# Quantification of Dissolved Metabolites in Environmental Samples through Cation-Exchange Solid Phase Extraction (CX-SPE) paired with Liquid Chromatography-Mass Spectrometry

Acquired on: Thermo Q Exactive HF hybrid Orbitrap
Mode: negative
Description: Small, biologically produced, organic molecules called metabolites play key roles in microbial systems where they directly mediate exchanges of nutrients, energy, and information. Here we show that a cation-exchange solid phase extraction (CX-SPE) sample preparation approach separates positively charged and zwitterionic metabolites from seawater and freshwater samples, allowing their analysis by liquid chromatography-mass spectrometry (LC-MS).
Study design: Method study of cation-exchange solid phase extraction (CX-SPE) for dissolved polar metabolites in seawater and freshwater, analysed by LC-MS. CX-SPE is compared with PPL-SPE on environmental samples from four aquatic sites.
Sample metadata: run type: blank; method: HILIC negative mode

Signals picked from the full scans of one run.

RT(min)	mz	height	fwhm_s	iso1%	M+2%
6.38	100.003	5.0e4	87	-	-
6.39	157.025	1.4e5	14	-	-
6.42	61.002	2.6e5	6	-	-
6.42	61.027	5.7e4	12	-	-
6.42	82.960	4.7e4	8	-	-
6.44	210.060	2.1e5	25	-	-
6.44	227.057	5.2e4	10	-	-
6.46	293.176	1.1e5	75	-	-
6.46	283.639	9.1e4	975	-	-
6.46	312.012	6.3e4	51	-	-
6.46	212.878	6.2e4	35	-	-
6.46	211.276	6.0e4	10	-	-
6.46	288.910	4.8e4	31	-	-
6.47	128.034	1.6e5	27	-	-
6.47	272.019	1.5e5	74	-	-
6.47	164.046	5.5e4	14	-	-
6.47	227.105	4.8e4	14	-	-
6.47	241.084	4.8e4	8	-	-
6.49	93.008	1.6e5	18	-	-
6.49	162.078	1.2e5	15	-	-
6.49	94.040	3.9e4	8	-	-
6.50	257.240	5.0e4	15	-	-
6.50	151.051	4.8e4	7	-	-
6.50	170.082	4.6e4	85	-	-
6.50	379.138	4.0e4	27	-	-
6.52	167.053	1.6e5	8	-	-
6.53	139.998	1.4e5	10	-	-
6.53	212.018	7.6e4	41	-	-
6.53	165.040	4.1e4	41	-	-
6.55	90.009	3.0e5	15	-	-
6.55	198.078	2.0e5	16	-	-
6.55	135.067	1.9e5	13	-	-
6.55	135.056	1.3e5	12	-	-
6.55	202.073	1.2e5	15	-	-
6.55	156.056	1.1e5	14	-	-
6.55	61.017	1.1e5	21	-	-
6.55	142.040	1.1e5	5	-	-
6.55	216.089	1.1e5	11	-	-
6.55	228.089	8.2e4	14	-	-
6.55	174.067	7.7e4	12	-	-
